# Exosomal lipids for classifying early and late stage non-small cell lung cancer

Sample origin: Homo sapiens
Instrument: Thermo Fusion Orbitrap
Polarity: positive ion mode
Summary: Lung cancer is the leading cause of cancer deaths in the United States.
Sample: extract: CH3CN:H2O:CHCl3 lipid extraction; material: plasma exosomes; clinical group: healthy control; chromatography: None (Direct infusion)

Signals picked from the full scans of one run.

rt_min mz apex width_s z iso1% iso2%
8.58 760.585 8.6e5 48 - - -
8.58 862.684 6.8e5 156 - - -
8.58 1000.788 4.5e5 48 - - -
8.58 446.254 2.3e5 140 - - -
8.58 933.729 2.1e5 75 - - -
8.58 652.500 1.9e5 167 - - -
8.58 625.299 1.8e5 70 - - -
8.58 537.572 1.8e5 81 - - -
8.58 997.603 1.7e5 124 - - -
8.58 812.616 1.7e5 43 - - -
8.58 499.374 1.7e5 188 - - -
8.58 780.551 1.6e5 108 - - -
8.58 767.614 1.6e5 27 - - -
8.58 808.585 1.6e5 48 - - -
8.58 488.270 1.6e5 81 - - -
8.58 317.209 1.6e5 54 - - -
8.58 491.796 1.5e5 65 - - -
8.58 226.180 1.5e5 65 - - -
8.58 492.324 1.4e5 172 - - -
8.58 410.472 1.4e5 242 - - -
8.67 316.212 3.3e7 43 - - -
8.67 876.801 8.5e5 199 - - -
8.67 601.397 6.5e5 48 - - -
8.67 882.569 6.1e5 172 - - -
8.67 487.365 1.9e5 65 - - -
8.67 821.742 1.8e5 113 - - -
8.67 741.554 1.8e5 108 - - -
8.67 787.506 1.8e5 102 - - -
8.67 740.464 1.8e5 70 - - -
8.67 788.536 1.8e5 81 - - -
8.67 416.249 1.8e5 75 - - -
8.67 278.687 1.8e5 48 - - -
8.67 737.436 1.7e5 81 - - -
8.67 475.237 1.7e5 113 - - -
8.67 277.216 1.7e5 151 - - -
8.67 903.820 1.6e5 86 - - -
8.67 891.718 1.4e5 108 - - -
8.76 316.175 1.8e5 156 - - -
8.76 562.307 1.8e5 204 - - -
8.76 734.453 1.5e5 75 - - -
8.76 474.402 1.5e5 97 - - -
8.76 333.283 1.5e5 172 - - -
8.84 850.786 5.8e5 48 - - -
8.84 376.298 1.9e5 59 - - -
8.84 261.131 1.6e5 151 - - -
8.84 284.178 1.6e5 38 - - -
8.84 611.390 1.4e5 32 - - -
8.93 752.565 1.5e5 81 - - -
9.11 434.780 2.1e5 215 - - -
9.11 640.393 1.3e5 38 - - -
9.29 316.212 2.5e7 48 - - -
9.38 416.257 1.3e5 48 - - -
9.56 372.105 1.7e5 151 - - -
9.56 469.162 1.2e5 43 - - -
9.83 428.255 1.2e5 38 - - -
9.83 333.207 1.2e5 43 - - -
9.92 876.801 8.7e5 48 - - -
9.92 760.585 5.2e5 22 - - -
9.92 794.723 1.5e5 54 - - -
9.92 460.275 1.4e5 65 - - -
9.92 167.070 1.4e5 65 - - -
9.92 209.190 1.4e5 65 - - -
10.10 566.889 2.5e5 54 - - -
10.10 362.926 2.3e5 54 - - -
